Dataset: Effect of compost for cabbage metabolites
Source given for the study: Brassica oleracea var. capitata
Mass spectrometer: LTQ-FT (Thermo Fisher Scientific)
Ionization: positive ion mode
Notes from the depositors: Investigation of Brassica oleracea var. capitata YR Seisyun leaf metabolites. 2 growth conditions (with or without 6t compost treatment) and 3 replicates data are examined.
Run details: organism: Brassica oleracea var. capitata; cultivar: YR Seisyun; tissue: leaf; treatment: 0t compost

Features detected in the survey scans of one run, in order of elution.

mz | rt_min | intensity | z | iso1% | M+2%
829.390 | 1.98 | 8.4e3 | - | - | -
265.949 | 1.98 | 8.4e3 | - | - | -
611.264 | 1.98 | 8.2e3 | - | - | -
235.183 | 2.02 | 3.2e4 | - | - | -
834.409 | 2.02 | 2.7e4 | 2 | 78 | -
154.001 | 2.02 | 2.2e4 | - | - | -
609.314 | 2.02 | 1.3e4 | - | - | -
579.270 | 2.02 | 1.3e4 | - | - | -
305.143 | 2.02 | 9.4e3 | - | - | -
609.221 | 2.02 | 7.8e3 | - | - | -
235.176 | 2.17 | 2.6e4 | - | - | -
304.636 | 2.17 | 1.3e4 | 2 | 24 | -
1102.621 | 2.17 | 1.3e4 | - | - | -
308.997 | 2.17 | 9.7e3 | - | - | -
269.948 | 2.17 | 9.3e3 | - | - | -
1081.222 | 2.17 | 8.5e3 | - | - | -
812.403 | 2.17 | 8.2e3 | - | - | -
265.954 | 2.32 | 1.5e4 | - | - | -
378.035 | 2.38 | 4.7e4 | - | - | -
377.041 | 2.53 | 8.1e3 | - | - | -
811.902 | 2.56 | 1.3e4 | - | - | -
309.004 | 2.58 | 4.2e4 | - | - | -
834.408 | 2.61 | 1.1e4 | - | - | -
377.041 | 2.73 | 7.9e3 | - | - | -
561.842 | 2.76 | 8.1e3 | - | - | -
304.642 | 2.86 | 3.3e4 | - | - | -
540.947 | 2.89 | 2.5e4 | - | - | -
380.032 | 2.89 | 2.4e4 | - | - | -
612.290 | 2.89 | 1.6e4 | - | - | -
377.041 | 2.89 | 1.3e4 | 1 | 34 | 90
269.948 | 2.89 | 1.3e4 | - | - | -
657.266 | 2.89 | 1.2e4 | - | - | -
1362.769 | 2.89 | 1.1e4 | - | - | -
153.998 | 2.89 | 9.2e3 | - | - | -
307.989 | 2.89 | 9.1e3 | - | - | -
818.898 | 2.89 | 8.4e3 | - | - | -
154.000 | 2.89 | 7.8e3 | - | - | -
235.179 | 2.93 | 3.4e4 | - | - | -
311.992 | 2.93 | 1.5e4 | - | - | -
811.401 | 3.01 | 3.7e4 | - | - | -
810.455 | 3.01 | 3.1e4 | - | - | -
1114.554 | 3.01 | 3.0e4 | - | - | -
380.033 | 3.01 | 2.8e4 | - | - | -
641.271 | 3.01 | 2.1e4 | - | - | -
834.911 | 3.01 | 2.1e4 | - | - | -
541.283 | 3.01 | 1.5e4 | - | - | -
269.948 | 3.01 | 1.4e4 | - | - | -
307.989 | 3.01 | 1.3e4 | - | - | -
626.280 | 3.01 | 1.1e4 | - | - | -
1101.771 | 3.01 | 1.0e4 | - | - | -
405.204 | 3.01 | 9.5e3 | - | - | -
203.096 | 3.01 | 9.4e3 | - | - | -
304.649 | 3.03 | 1.6e4 | 2 | 21 | -
154.001 | 3.03 | 1.4e4 | - | - | -
154.999 | 3.03 | 1.4e4 | - | - | -
305.143 | 3.03 | 1.1e4 | - | - | -
405.465 | 3.03 | 1.1e4 | - | - | -
117.591 | 3.03 | 8.2e3 | - | - | -
235.183 | 3.08 | 2.2e4 | - | - | -
1101.633 | 3.08 | 2.2e4 | 1 | 63 | -
1101.617 | 3.11 | 9.8e3 | - | - | -
570.326 | 3.11 | 9.2e3 | 2 | 90 | -
609.238 | 3.15 | 4.7e4 | 1 | 21 | -
1360.764 | 3.15 | 3.4e4 | 2 | 186 | -
810.956 | 3.15 | 2.8e4 | - | - | -
405.210 | 3.15 | 2.6e4 | - | - | -
405.196 | 3.15 | 2.3e4 | 2 | 27 | -
834.410 | 3.15 | 2.2e4 | - | - | -
1115.557 | 3.15 | 2.0e4 | - | - | -
154.001 | 3.15 | 2.0e4 | - | - | -
405.461 | 3.15 | 2.0e4 | - | - | -
405.201 | 3.15 | 1.7e4 | 2 | 28 | -
551.353 | 3.15 | 1.6e4 | - | - | -
304.636 | 3.15 | 1.6e4 | - | - | -
405.447 | 3.15 | 1.5e4 | - | - | -
811.458 | 3.15 | 1.3e4 | - | - | -
811.877 | 3.15 | 1.1e4 | - | - | -
405.451 | 3.15 | 1.1e4 | - | - | -
609.314 | 3.15 | 1.1e4 | 1 | 38 | 20
405.205 | 3.15 | 1.1e4 | 2 | 45 | -
203.097 | 3.15 | 1.0e4 | - | - | -
1080.889 | 3.15 | 1.0e4 | - | - | -
405.218 | 3.15 | 1.0e4 | - | - | -
1116.058 | 3.15 | 8.8e3 | - | - | -
1361.214 | 3.15 | 8.5e3 | - | - | -
1081.223 | 3.15 | 8.5e3 | - | - | -
1217.520 | 3.15 | 8.4e3 | - | - | -
310.994 | 3.15 | 7.9e3 | - | - | -
236.184 | 3.23 | 4.1e4 | - | - | -
308.005 | 3.23 | 3.4e4 | - | - | -
377.041 | 3.23 | 1.2e4 | - | - | -
235.179 | 3.46 | 4.5e4 | - | - | -
308.004 | 3.46 | 3.7e4 | - | - | -
1360.759 | 3.46 | 2.8e4 | - | - | -
235.176 | 3.46 | 2.6e4 | - | - | -
610.274 | 3.46 | 2.5e4 | - | - | -
540.612 | 3.46 | 2.2e4 | - | - | -
834.909 | 3.46 | 1.5e4 | - | - | -
236.182 | 3.46 | 1.3e4 | - | - | -
1141.658 | 3.46 | 8.4e3 | - | - | -
